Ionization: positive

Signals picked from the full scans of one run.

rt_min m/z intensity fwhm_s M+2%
6.27 555.235 7.3e3 2 -
6.27 380.333 6.5e3 3 -
6.27 467.207 5.2e3 3 -
6.27 539.255 4.5e3 3 -
6.27 274.602 4.5e3 2 -
6.27 165.104 4.3e3 2 -
6.27 783.574 4.0e3 5 -
6.27 379.302 3.9e3 3 -
6.27 780.548 3.5e3 3 -
6.27 577.218 2.9e3 2 -
6.27 512.210 2.8e3 2 -
6.27 297.601 2.8e3 2 -
6.27 509.261 2.7e3 1 -
6.28 490.223 1.7e4 3 -
6.28 538.245 1.7e4 2 -
6.28 282.277 1.2e4 4 -
6.28 329.208 7.5e3 3 -
6.28 401.286 7.4e3 3 -
6.28 492.740 7.2e3 2 -
6.28 510.217 6.4e3 3 -
6.28 375.203 5.8e3 3 -
6.28 560.224 5.2e3 3 -
6.28 390.335 4.5e3 3 -
6.28 691.462 4.1e3 3 -
6.28 725.556 3.7e3 3 -
6.28 622.195 3.4e3 2 -
6.28 396.329 3.3e3 3 -
6.28 561.146 3.3e3 3 -
6.28 238.633 3.1e3 3 -
6.28 352.305 3.0e3 2 -
6.28 945.521 1.5e4 2 12
6.28 433.230 1.1e4 3 -
6.28 454.792 8.8e3 2 -
6.28 472.213 8.3e3 3 -
6.28 465.276 5.4e3 2 -
6.28 907.574 4.9e3 2 -
6.28 484.251 4.9e3 2 -
6.28 431.186 4.2e3 3 -
6.28 393.239 3.7e3 3 -
6.28 353.163 3.6e3 3 -
6.29 259.147 8.9e3 4 -
6.29 505.279 6.6e3 3 -
6.29 513.261 1.9e4 3 -
6.29 739.904 5.5e3 2 -
6.29 540.317 3.4e3 2 -
6.29 342.511 3.4e3 3 -
6.30 486.299 1.7e4 2 -
6.30 647.437 7.6e3 4 -
6.30 752.942 6.4e3 3 -
6.30 472.768 5.7e3 3 -
6.30 463.763 5.2e3 3 -
6.30 971.594 4.8e3 3 -
6.30 474.748 4.1e3 3 -
6.30 343.193 3.6e3 4 -
6.31 482.737 9.7e3 3 -
6.31 993.122 5.6e3 2 -
6.31 792.426 4.3e3 2 -
6.31 291.618 4.0e3 3 -
6.31 685.392 4.0e3 4 -
6.31 267.943 2.0e4 3 -
6.31 259.658 1.5e4 2 -
6.31 269.643 1.5e4 4 -
6.31 515.545 1.3e4 2 -
6.31 177.957 1.2e4 4 -
6.31 754.989 1.2e4 2 -
6.31 500.853 1.2e4 2 -
6.31 502.008 1.1e4 2 -
6.31 269.160 1.0e4 3 -
6.31 258.640 9.7e3 4 -
6.31 366.336 9.2e3 3 -
6.31 565.782 8.6e3 3 -
6.31 351.200 7.8e3 3 -
6.31 525.298 6.9e3 3 -
6.31 302.135 6.2e3 4 -
6.31 517.313 6.2e3 2 -
6.31 767.478 6.1e3 3 -
6.31 522.796 6.0e3 3 -
6.31 788.983 5.7e3 3 -
6.31 342.333 5.6e3 4 -
6.31 240.099 4.9e3 4 -
6.31 310.628 4.6e3 5 -
6.31 336.219 4.6e3 3 -
6.31 543.272 4.4e3 3 -
6.31 148.531 4.2e3 3 -
6.31 485.774 4.0e3 3 -
6.31 997.676 4.0e3 2 -
6.31 268.318 3.9e3 3 -
6.31 140.543 3.9e3 3 -
6.31 159.945 3.8e3 4 -
6.31 136.930 3.6e3 4 -
6.31 326.109 3.6e3 3 -
6.31 290.175 3.3e3 4 -
6.31 926.518 3.3e3 2 -
6.31 298.144 3.2e3 3 -
6.31 796.970 3.2e3 2 -
6.31 296.056 3.1e3 3 -
6.31 275.630 3.0e3 3 -
6.31 487.127 2.9e3 2 -
6.31 760.931 2.9e3 2 -
6.31 200.972 2.8e3 5 -
